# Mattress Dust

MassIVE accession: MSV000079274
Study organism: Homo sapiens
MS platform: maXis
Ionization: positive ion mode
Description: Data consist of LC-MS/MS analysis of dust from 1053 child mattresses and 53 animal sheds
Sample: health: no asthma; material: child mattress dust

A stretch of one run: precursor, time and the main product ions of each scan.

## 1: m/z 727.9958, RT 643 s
strong (>30%): 133.085 144.076 166.088 177.111 188.103 210.114 232.129 333.190 377.220 421.236

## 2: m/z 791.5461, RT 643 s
strong (>30%): 791.545
medium (5-30%): 311.291 789.533
weak (<5%): 184.073 312.294 708.465

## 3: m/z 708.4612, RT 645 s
strong (>30%): 708.461
medium (5-30%): 133.084
weak (<5%): 144.075 177.111 188.100 309.274 323.255 377.213

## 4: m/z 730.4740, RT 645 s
strong (>30%): 730.474
medium (5-30%): 133.085 166.088 377.215
weak (<5%): 144.077

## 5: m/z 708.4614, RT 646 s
strong (>30%): 708.462
medium (5-30%): 309.281 705.503
weak (<5%): 133.084 144.078 188.103 210.116 323.262 333.188 706.491

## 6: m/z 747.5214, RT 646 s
strong (>30%): 747.520
medium (5-30%): 184.074 745.513

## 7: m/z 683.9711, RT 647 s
strong (>30%): 133.085 144.076 166.089 177.113 188.102 210.115 221.139 311.296 377.214 421.241

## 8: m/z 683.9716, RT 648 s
strong (>30%): 133.087 144.077 166.089 177.111 283.263 311.290 312.297 377.213 421.243
medium (5-30%): 155.096

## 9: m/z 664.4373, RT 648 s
strong (>30%): 664.437
medium (5-30%): 166.091
weak (<5%): 133.084 177.113 377.218 661.473

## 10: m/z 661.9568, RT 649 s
strong (>30%): 659.470
medium (5-30%): 133.086 144.075 166.091 177.112 188.105 221.136 333.184 375.197 421.241

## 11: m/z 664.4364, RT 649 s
strong (>30%): 664.436
weak (<5%): 133.085 144.076 166.088 177.111 188.103 333.190 421.242 661.474 662.480

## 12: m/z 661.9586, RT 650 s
strong (>30%): 659.470
medium (5-30%): 133.087 144.078 177.113 188.101 333.188 377.216
weak (<5%): 166.089 421.243

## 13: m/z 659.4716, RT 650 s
strong (>30%): 659.468
medium (5-30%): 133.085 144.076 166.090 177.112
weak (<5%): 188.103 377.215 419.228 421.242 657.363

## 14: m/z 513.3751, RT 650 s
strong (>30%): 513.375
medium (5-30%): 511.396

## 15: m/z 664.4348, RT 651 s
strong (>30%): 664.435
medium (5-30%): 133.087 166.091 188.100 661.470
weak (<5%): 377.215 662.484

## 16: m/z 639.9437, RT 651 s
strong (>30%): 133.084 144.076 166.089 177.111 210.112 221.137 377.218
medium (5-30%): 311.288 421.240 613.337

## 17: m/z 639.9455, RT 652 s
strong (>30%): 133.085 144.077 166.091 177.110 377.214 421.236

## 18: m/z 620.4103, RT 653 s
strong (>30%): 620.411
medium (5-30%): 144.076
weak (<5%): 133.086 177.111 221.138 617.456

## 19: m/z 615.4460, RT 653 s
strong (>30%): 615.444
medium (5-30%): 133.083 144.076 166.087 177.111 221.138 613.332 613.466

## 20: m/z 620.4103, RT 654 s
strong (>30%): 620.411
medium (5-30%): 133.087
weak (<5%): 144.076 177.112 333.190 421.236

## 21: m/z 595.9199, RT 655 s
strong (>30%): 133.085 144.077 166.091 177.114 377.218
medium (5-30%): 188.100 485.357

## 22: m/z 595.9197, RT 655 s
strong (>30%): 133.087 144.076 166.090 177.111 188.101 333.187
medium (5-30%): 178.114 499.356

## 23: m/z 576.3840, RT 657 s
strong (>30%): 576.384
medium (5-30%): 166.089 177.110
weak (<5%): 133.085 144.077 188.101 253.213 255.236 333.181 377.214

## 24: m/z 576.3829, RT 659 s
strong (>30%): 576.382
medium (5-30%): 177.110
weak (<5%): 133.084 166.088

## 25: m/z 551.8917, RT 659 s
strong (>30%): 144.076 166.089 177.114 199.163 221.140 227.199 255.235 333.192

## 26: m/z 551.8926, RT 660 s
strong (>30%): 133.087 144.075 177.113 199.168 255.230 283.260 333.188 421.237 525.288

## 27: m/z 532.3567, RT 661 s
strong (>30%): 532.357
medium (5-30%): 144.077 166.093 177.112 333.193 395.216 525.278

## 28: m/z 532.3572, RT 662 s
strong (>30%): 532.356
medium (5-30%): 133.086 144.077 177.113 395.218
weak (<5%): 188.105

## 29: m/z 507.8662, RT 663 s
strong (>30%): 133.085 144.079 177.115 210.111 333.189 481.260

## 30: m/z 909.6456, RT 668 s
strong (>30%): 909.645

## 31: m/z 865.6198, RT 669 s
strong (>30%): 865.620

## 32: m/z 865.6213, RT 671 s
strong (>30%): 865.621

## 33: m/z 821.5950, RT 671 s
strong (>30%): 821.597

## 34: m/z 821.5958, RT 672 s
strong (>30%): 821.596
weak (<5%): 133.088

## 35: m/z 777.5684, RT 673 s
strong (>30%): 777.570
weak (<5%): 184.078

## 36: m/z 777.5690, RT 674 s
strong (>30%): 777.570
weak (<5%): 774.634

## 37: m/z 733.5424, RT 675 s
strong (>30%): 733.543
weak (<5%): 184.072 731.523

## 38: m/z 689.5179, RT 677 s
strong (>30%): 689.518
weak (<5%): 687.502

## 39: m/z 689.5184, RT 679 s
strong (>30%): 689.518
weak (<5%): 687.499

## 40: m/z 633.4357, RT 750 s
strong (>30%): 283.262 309.279
medium (5-30%): 281.247 284.265 310.281 311.293 633.435

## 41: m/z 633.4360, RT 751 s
strong (>30%): 283.263 309.279
medium (5-30%): 281.249 284.265 310.285 311.295 633.438

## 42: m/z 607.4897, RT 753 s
strong (>30%): 283.263
medium (5-30%): 255.233 284.265 311.294 607.490
weak (<5%): 256.235

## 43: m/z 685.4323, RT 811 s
strong (>30%): 685.432
